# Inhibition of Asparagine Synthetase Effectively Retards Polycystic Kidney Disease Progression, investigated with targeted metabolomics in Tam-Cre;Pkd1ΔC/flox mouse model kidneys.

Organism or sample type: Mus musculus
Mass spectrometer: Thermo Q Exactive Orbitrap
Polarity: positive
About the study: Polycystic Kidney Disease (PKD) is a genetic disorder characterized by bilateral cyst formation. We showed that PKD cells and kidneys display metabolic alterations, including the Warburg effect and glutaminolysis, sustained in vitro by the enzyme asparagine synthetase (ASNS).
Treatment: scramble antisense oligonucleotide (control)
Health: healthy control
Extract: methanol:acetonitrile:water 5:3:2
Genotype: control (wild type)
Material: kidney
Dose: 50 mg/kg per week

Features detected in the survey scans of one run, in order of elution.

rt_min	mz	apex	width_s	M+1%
2.17	227.201	9.4e4	2	-
2.17	161.987	8.5e4	1	-
2.18	172.170	2.6e5	1	-
2.18	256.300	2.3e5	4	20
2.18	568.349	2.0e5	2	-
2.18	247.087	1.5e5	1	-
2.18	254.284	9.9e4	3	-
2.18	524.322	1.4e5	1	-
2.18	317.189	1.4e5	2	-
2.18	605.405	1.1e5	1	-
2.18	314.305	6.8e4	4	-
2.19	262.074	3.4e5	1	-
2.19	450.290	2.2e5	2	33
2.19	637.468	2.0e5	5	82
2.19	455.385	1.4e5	1	-
2.19	583.393	1.0e5	1	-
2.19	639.946	9.7e4	4	65
2.19	373.295	8.2e4	2	-
2.19	561.379	1.6e5	1	73
2.19	412.342	1.5e5	2	-
2.19	616.463	1.5e5	2	-
2.19	330.337	1.4e5	3	-
2.19	319.058	1.2e5	1	-
2.19	201.185	1.1e5	2	-
2.19	542.426	1.0e5	4	-
2.19	586.453	6.9e4	4	-
2.20	297.076	1.9e5	1	-
2.20	539.366	1.9e5	1	-
2.20	454.374	1.3e5	2	-
2.20	498.400	1.2e5	3	-
2.20	541.844	1.1e5	1	-
2.20	414.337	7.3e4	2	-
2.20	318.316	4.2e5	2	21
2.20	298.347	4.1e5	2	17
2.20	410.348	1.2e5	2	-
2.20	450.358	1.5e6	2	26
2.20	284.168	6.6e5	2	14
2.20	517.353	2.2e5	1	59
2.20	519.831	9.0e4	1	-
2.20	666.434	7.3e4	3	-
2.21	495.340	3.1e5	1	46
2.21	256.227	1.0e5	2	-
2.21	497.818	9.4e4	1	59
2.21	212.201	2.3e5	2	-
2.21	475.804	8.7e4	1	-
2.21	588.432	7.3e4	1	-
2.22	371.327	1.1e6	2	20
2.22	473.327	1.3e5	1	78
2.22	451.314	8.5e4	1	-
2.22	191.143	2.1e5	1	-
2.22	165.077	1.1e5	5	-
2.22	544.406	8.9e4	1	-
2.22	177.077	7.9e4	4	-
2.23	500.380	1.5e5	1	-
2.23	408.332	8.8e4	2	-
2.23	626.168	8.0e4	1	-
2.23	366.292	7.6e4	3	-
2.23	616.401	7.4e4	1	-
2.23	281.295	1.7e5	4	-
2.23	456.353	1.7e5	1	-
2.23	367.332	8.5e4	1	-
2.23	183.080	7.9e4	1	-
2.23	617.933	7.8e4	3	-
2.23	364.306	7.6e4	2	-
2.23	452.358	7.2e4	3	-
2.23	615.162	6.8e4	2	-
2.23	637.175	6.7e4	1	-
2.24	74.096	1.4e6	16	-
2.24	212.616	3.8e5	1	-
2.24	310.235	3.2e5	2	-
2.24	72.064	8.0e4	1	-
2.24	219.095	7.8e5	1	-
2.24	615.455	2.6e5	4	68
2.24	412.327	1.5e5	1	-
2.24	209.154	1.2e5	2	-
2.24	614.911	1.0e5	2	-
2.24	373.257	7.7e4	2	-
2.24	169.089	7.5e4	1	-
2.24	307.188	7.1e4	1	-
2.24	769.844	7.0e4	2	-
2.25	764.523	1.8e6	13	48
2.25	99.055	1.5e6	2	-
2.25	724.528	1.3e6	15	44
2.25	101.071	1.2e6	3	-
2.25	97.076	1.0e6	1	-
2.25	790.539	8.8e5	10	45
2.25	111.092	7.7e5	1	-
2.25	444.368	6.4e5	3	27
2.25	86.080	3.1e5	1	-
2.25	87.055	2.5e5	1	-
2.25	593.442	2.4e5	4	78
2.25	582.142	2.0e5	2	-
2.25	409.724	1.8e5	8	-
2.25	749.531	1.8e5	4	-
2.25	674.505	1.7e5	2	-
2.25	338.342	1.6e5	18	-
2.25	581.891	1.6e5	1	-
2.25	390.337	1.5e5	3	-
2.25	307.248	1.3e5	1	-
2.25	324.274	1.3e5	1	-
2.25	142.098	1.2e5	7	-
2.25	107.061	1.2e5	3	-
2.25	137.082	1.2e5	2	-
2.25	368.301	1.1e5	2	-
2.25	286.310	1.1e5	4	-
2.25	603.419	1.1e5	1	-
2.25	84.056	1.1e5	3	-
2.25	592.898	9.4e4	2	-
2.25	149.095	9.0e4	5	-
2.25	86.060	8.9e4	6	-
2.25	329.230	8.8e4	1	-
2.25	596.422	8.1e4	3	-
2.25	227.201	7.9e4	2	-
2.25	90.008	7.8e4	3	-
2.25	127.087	7.2e4	5	-
2.25	87.092	1.2e6	1	-
2.25	128.118	1.1e6	1	-
2.25	126.103	1.0e6	1	-
2.25	101.035	7.9e5	1	-
2.25	112.087	4.6e5	1	-
2.25	115.050	3.8e5	1	-
2.25	103.087	2.1e5	1	-
2.25	138.066	1.7e5	4	-
2.25	113.107	1.7e5	2	-
2.25	115.087	1.7e5	4	-
2.25	389.727	1.5e5	5	-
2.25	100.086	1.2e5	3	-
2.25	140.118	1.2e5	8	-
2.25	548.275	1.1e5	2	-
2.25	263.222	1.1e5	1	-
2.25	340.321	1.0e5	3	-
2.25	319.227	9.2e4	1	-
2.25	114.066	7.8e4	3	-
2.25	571.135	6.7e4	1	-
2.25	299.258	2.7e5	1	-
2.25	281.248	1.6e5	2	-
2.25	581.406	1.0e5	2	-
2.25	740.828	8.6e4	2	-
2.25	556.442	6.7e4	1	-
2.26	772.528	9.7e5	12	59
2.26	274.184	5.9e5	2	-
2.26	193.122	4.7e5	1	-
2.26	322.184	2.8e5	1	-
2.26	559.393	1.6e5	2	-
2.26	290.610	1.4e5	2	-
2.26	675.419	6.5e4	1	-
2.26	111.020	1.5e6	7	-
2.26	167.070	1.4e6	1	8
2.26	182.009	8.1e5	1	-
2.26	748.528	2.9e5	10	-
2.26	205.017	1.6e5	28	-
2.26	653.406	1.4e5	1	76
2.26	111.522	1.4e5	4	-
2.26	199.169	9.6e4	2	-
2.26	539.857	8.9e4	1	-
2.26	149.060	8.8e4	2	-
2.26	390.229	7.9e4	5	-
2.26	422.324	6.8e4	2	-
2.26	426.218	6.7e4	8	-
2.27	402.358	8.8e5	3	22
2.27	476.373	3.6e5	3	36
2.27	537.380	2.1e5	2	76
2.27	462.358	1.4e5	3	-
2.27	119.082	1.1e5	1	-
2.27	68.049	1.0e5	6	-
2.27	200.093	9.7e4	6	-
2.27	424.363	9.3e4	3	-
2.27	124.051	9.2e4	4	-
2.27	468.389	9.1e4	3	-
2.27	561.368	8.7e4	2	74
2.27	410.226	8.5e4	8	-
2.27	194.140	8.3e4	3	-
2.27	786.506	8.1e4	8	-
2.27	426.341	7.7e4	2	-
2.27	398.226	7.2e4	2	-
2.27	515.366	4.1e5	2	63
2.27	206.096	3.2e5	1	-
2.27	711.143	2.1e5	2	75
2.27	631.393	1.8e5	1	92
2.27	725.818	1.2e5	2	133
2.27	90.008	1.1e5	8	-
2.27	90.055	9.9e4	28	-
2.27	633.871	8.8e4	1	-
2.27	560.129	7.4e4	3	-
2.28	493.353	6.6e5	1	69
2.28	609.379	3.9e5	1	73
2.28	681.791	3.0e5	2	82
2.28	174.128	2.6e5	107	-
2.28	99.512	2.5e5	4	-
2.28	495.831	2.4e5	2	-
2.28	408.293	2.1e5	3	-
2.28	466.329	2.0e5	4	23
2.28	332.315	1.9e5	5	-
2.28	696.467	1.8e5	2	129
2.28	104.107	1.6e5	1	-
2.28	683.443	1.3e5	3	124
2.28	330.315	1.3e5	6	-
2.28	517.844	1.3e5	2	-
2.28	611.857	1.2e5	2	-
2.28	91.505	8.9e4	3	-
2.28	712.794	7.7e4	2	-
2.28	471.340	7.9e5	2	46
2.28	587.366	6.1e5	1	60
2.28	571.429	2.3e5	3	-
2.28	589.844	2.1e5	1	54
2.28	382.316	1.9e5	3	-
2.28	321.263	1.6e5	2	-
2.28	366.336	1.4e5	3	-
2.28	387.272	1.1e5	4	-
2.28	470.384	9.0e4	3	-
2.28	698.119	8.7e4	2	118
2.28	68.994	7.1e4	8	-
2.29	565.353	5.7e5	1	60
2.29	338.290	3.5e5	1	-
2.29	473.818	3.2e5	1	39
2.29	567.831	3.0e5	1	70
2.29	667.116	2.4e5	2	129
2.29	343.245	2.0e5	2	-
2.29	546.355	1.6e5	1	66
2.29	668.768	1.6e5	1	66
2.29	654.092	1.3e5	3	94
2.29	638.434	1.3e5	2	-
2.29	595.920	8.1e4	4	-
2.29	268.300	1.9e6	5	20
2.29	449.327	8.7e5	2	41
2.29	543.340	6.5e5	1	70
2.29	451.805	3.5e5	2	34
2.29	524.343	3.3e5	1	50
2.29	545.818	2.5e5	1	79
2.29	131.082	1.7e5	5	-
2.29	440.814	1.4e5	1	-
2.29	639.417	1.1e5	3	125
2.29	422.732	1.0e5	6	-
2.29	880.621	1.0e5	2	-
2.29	762.505	8.2e4	4	-
2.29	521.327	6.3e5	1	62
2.29	427.314	4.2e5	2	52
2.29	502.330	3.3e5	1	87
2.29	429.792	2.9e5	2	42
2.29	652.441	2.8e5	2	68
2.29	561.379	2.7e5	2	58
2.29	523.805	2.6e5	2	69
2.29	623.090	2.1e5	2	110
2.29	504.808	1.8e5	2	-
2.29	335.341	1.6e5	4	-
2.29	602.448	8.2e4	2	-
2.30	163.098	9.7e5	2	-
2.30	539.366	4.2e5	1	66
2.30	480.317	3.7e5	1	39
2.30	499.314	2.6e5	1	68
2.30	637.765	2.5e5	2	84
2.30	736.448	2.4e5	2	-
2.30	501.792	2.1e5	2	-
2.30	482.794	2.0e5	2	70
2.30	836.593	1.8e5	2	51
2.30	121.064	1.7e5	2	-
2.30	120.056	1.3e5	4	-
2.30	541.844	1.3e5	1	-
2.30	780.474	1.3e5	2	-
2.30	255.232	1.1e5	2	-
2.30	824.501	9.9e4	1	-
2.30	648.395	3.3e5	2	26
2.30	792.569	3.3e5	2	51
2.30	91.054	2.9e5	4	-
2.30	692.422	2.5e5	2	43
2.30	898.574	2.4e5	1	-
2.30	936.568	1.5e5	1	-
2.30	697.377	1.4e5	2	-
2.30	605.404	1.3e5	2	-
2.30	624.742	1.2e5	3	-
2.30	741.404	1.1e5	1	-
2.30	631.162	1.0e5	2	-
2.30	619.905	9.8e4	2	-
2.30	333.345	9.3e4	4	-
2.30	558.421	9.0e4	4	-
2.30	407.779	8.5e4	2	-
2.30	91.055	6.8e4	2	-
2.30	797.524	6.7e4	2	-
2.31	517.353	1.1e6	1	46
2.31	854.547	4.7e5	1	47
2.31	519.831	4.4e5	1	44
2.31	604.369	2.7e5	2	47
2.31	460.781	2.7e5	1	-
2.31	565.299	2.4e5	2	-
2.31	653.351	2.3e5	2	29
2.31	609.324	2.1e5	2	-
2.31	83.083	2.0e5	4	-
2.31	458.303	1.9e5	1	-
2.31	753.498	1.5e5	1	34
2.31	859.503	1.5e5	1	-
2.31	618.666	1.4e5	2	-
2.31	610.066	1.4e5	3	92
2.31	521.272	1.3e5	2	-
2.31	271.227	1.1e5	1	-
2.31	516.317	1.0e5	2	-
2.31	573.907	8.9e4	3	-
2.31	651.434	7.3e4	1	-
2.31	497.818	9.5e5	1	47
2.31	810.521	8.6e5	2	41
2.31	704.516	7.2e5	2	35
2.31	748.544	5.5e5	1	40
2.31	892.542	2.7e5	1	-
2.31	432.199	2.6e5	1	-
2.31	560.343	2.4e5	2	-
2.31	815.477	2.4e5	2	53
2.31	608.414	2.1e5	3	105
2.31	593.739	1.9e5	3	84
2.31	595.391	1.7e5	2	-
2.31	608.898	1.7e5	2	-
2.31	709.471	1.7e5	2	-
2.31	514.395	1.7e5	1	-
2.31	607.660	1.6e5	2	-
2.31	571.931	1.5e5	3	-
2.31	596.903	1.5e5	2	-
2.31	297.242	1.3e5	2	-
2.31	629.421	1.2e5	3	-
2.31	549.917	1.2e5	4	-
2.31	580.716	1.2e5	1	88
2.31	179.129	1.0e5	6	-
2.31	240.269	6.7e4	2	-
2.32	766.495	1.4e6	2	38
2.32	475.805	1.3e6	1	48
2.32	928.621	3.9e5	1	47
2.32	848.515	3.4e5	2	44
2.32	464.814	2.2e5	1	-
2.32	579.064	2.1e5	3	82
2.32	618.916	1.4e5	3	-
2.32	470.369	1.4e5	2	-
2.32	575.716	1.1e5	1	-
2.32	607.911	1.1e5	2	-
2.32	771.450	4.2e5	2	39
2.32	478.282	2.0e5	1	-
2.32	596.653	1.6e5	4	-
2.32	574.640	1.4e5	2	-
2.32	564.388	1.3e5	2	-
2.32	585.646	1.1e5	3	-
2.32	620.156	8.0e4	1	-
2.33	453.792	1.7e6	1	42
2.33	884.595	1.6e6	1	51
2.33	660.490	1.1e6	2	34
2.33	727.424	8.2e5	1	36
2.33	451.314	7.6e5	1	57
2.33	804.490	4.2e5	1	41
2.33	456.269	3.9e5	1	-
2.33	889.550	3.4e5	1	-
2.33	442.801	3.3e5	1	-
2.33	621.419	2.6e5	2	-
2.33	209.154	2.5e5	1	-
2.33	655.346	2.3e5	2	-
2.33	665.445	2.3e5	2	-
2.33	597.892	2.2e5	2	-
2.33	75.383	1.9e5	2	-
2.33	278.610	1.8e5	2	-
2.33	759.841	1.7e5	3	89
2.33	80.275	1.3e5	1	-
2.33	549.713	1.3e5	1	-
2.33	585.395	1.2e5	2	-
2.33	438.358	1.1e5	4	-
2.33	597.641	1.0e5	1	111
2.33	411.234	8.9e4	13	-
2.33	526.293	1.9e6	3	31
2.33	639.372	1.9e6	2	32
2.33	683.398	1.3e6	1	32
2.33	616.463	1.2e6	2	33
2.33	845.523	9.5e5	1	41
2.33	65.599	4.1e5	2	-
2.33	760.463	4.1e5	1	62
2.33	434.256	3.3e5	1	-
2.33	70.491	3.0e5	2	-
2.33	431.778	2.4e5	1	-
2.33	789.526	2.0e5	3	-
2.33	611.319	1.9e5	2	-
2.33	586.885	1.7e5	2	-
2.33	574.891	1.6e5	2	-
2.33	742.529	1.6e5	10	-
2.33	111.522	1.6e5	8	-
2.33	662.447	1.5e5	1	-
2.33	774.515	1.4e5	2	102
2.33	618.419	1.3e5	3	-
2.33	586.634	1.2e5	3	-
2.33	573.363	1.2e5	1	-
2.33	551.894	1.1e5	3	-
2.33	290.610	1.1e5	2	-
2.34	370.259	6.6e5	2	23
2.34	375.214	5.7e5	1	32
2.34	74.060	5.4e5	4	-
2.34	716.437	3.1e5	2	54
2.34	486.343	2.8e5	2	-
2.34	553.615	1.6e5	3	-
2.34	102.092	1.4e5	23	-
2.34	484.327	1.4e5	1	-
2.34	132.102	1.2e5	4	-
2.34	564.872	1.1e5	3	-
2.34	566.375	8.6e4	2	-
2.34	88.112	7.3e4	5	-
2.34	801.497	1.6e6	1	43
2.34	572.437	1.1e6	2	30
2.34	97.076	1.1e6	4	-
2.34	267.172	4.6e5	2	-
2.34	88.505	3.9e5	1	-
